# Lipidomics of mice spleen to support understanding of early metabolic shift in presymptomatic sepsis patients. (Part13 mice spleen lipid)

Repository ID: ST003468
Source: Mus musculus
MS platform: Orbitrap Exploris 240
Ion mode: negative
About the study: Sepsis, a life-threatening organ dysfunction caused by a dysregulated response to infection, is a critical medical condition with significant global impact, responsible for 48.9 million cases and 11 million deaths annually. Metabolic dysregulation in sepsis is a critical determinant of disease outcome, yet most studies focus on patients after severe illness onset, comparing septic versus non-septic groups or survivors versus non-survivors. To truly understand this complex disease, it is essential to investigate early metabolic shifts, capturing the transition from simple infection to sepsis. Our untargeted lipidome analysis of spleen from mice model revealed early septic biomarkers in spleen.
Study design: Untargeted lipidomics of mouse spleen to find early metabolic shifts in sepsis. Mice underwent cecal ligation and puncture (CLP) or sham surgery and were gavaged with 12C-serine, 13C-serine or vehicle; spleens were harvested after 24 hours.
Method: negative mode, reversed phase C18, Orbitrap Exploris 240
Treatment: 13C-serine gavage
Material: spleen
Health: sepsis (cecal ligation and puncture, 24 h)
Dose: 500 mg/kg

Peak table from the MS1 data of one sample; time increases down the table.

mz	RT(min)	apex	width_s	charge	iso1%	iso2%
846.011	6.32	1.3e5	7	-	-	-
842.147	6.32	1.2e5	6	-	-	-
808.512	6.32	1.1e5	12	-	-	-
756.175	6.33	4.5e5	6	-	-	-
871.534	6.33	3.8e5	6	1	64	-
816.071	6.33	3.6e5	7	1	71	-
775.067	6.33	3.3e5	6	1	66	-
771.517	6.33	2.7e5	8	-	-	-
1020.018	6.33	2.0e5	5	-	-	-
751.162	6.33	2.0e5	6	-	-	-
878.077	6.33	1.9e5	6	-	-	-
855.054	6.33	1.5e5	6	1	61	-
202.073	6.33	1.2e5	3	-	-	-
880.154	6.34	2.4e5	7	1	75	67
813.193	6.34	2.1e5	6	-	-	-
833.118	6.34	1.9e5	6	-	-	-
576.863	6.34	1.5e5	8	-	-	-
720.107	6.34	1.4e5	7	-	-	-
816.029	6.34	1.4e5	4	2	131	-
805.101	6.34	1.2e5	8	-	-	-
727.108	6.35	7.5e5	6	1	62	62
853.134	6.35	2.7e5	7	-	-	-
868.048	6.35	2.6e5	6	-	-	-
832.118	6.35	1.8e5	7	-	-	-
932.148	6.35	1.7e5	7	-	-	-
1007.149	6.35	1.6e5	7	1	94	-
871.047	6.35	1.4e5	6	-	-	-
933.125	6.36	7.1e5	7	1	90	71
953.051	6.36	6.7e5	6	-	-	-
893.155	6.36	5.6e5	7	1	78	70
944.020	6.36	3.9e5	7	1	58	53
943.023	6.36	2.8e5	6	-	-	-
956.517	6.36	2.3e5	6	1	49	-
1024.504	6.36	1.6e5	5	1	41	-
1021.019	6.36	1.4e5	5	-	-	-
952.051	6.37	6.9e5	7	-	-	-
942.021	6.37	2.8e5	7	-	-	-
855.132	6.37	2.5e5	7	1	47	47
1009.129	6.37	2.2e5	6	1	87	73
843.543	6.37	1.6e5	5	1	39	-
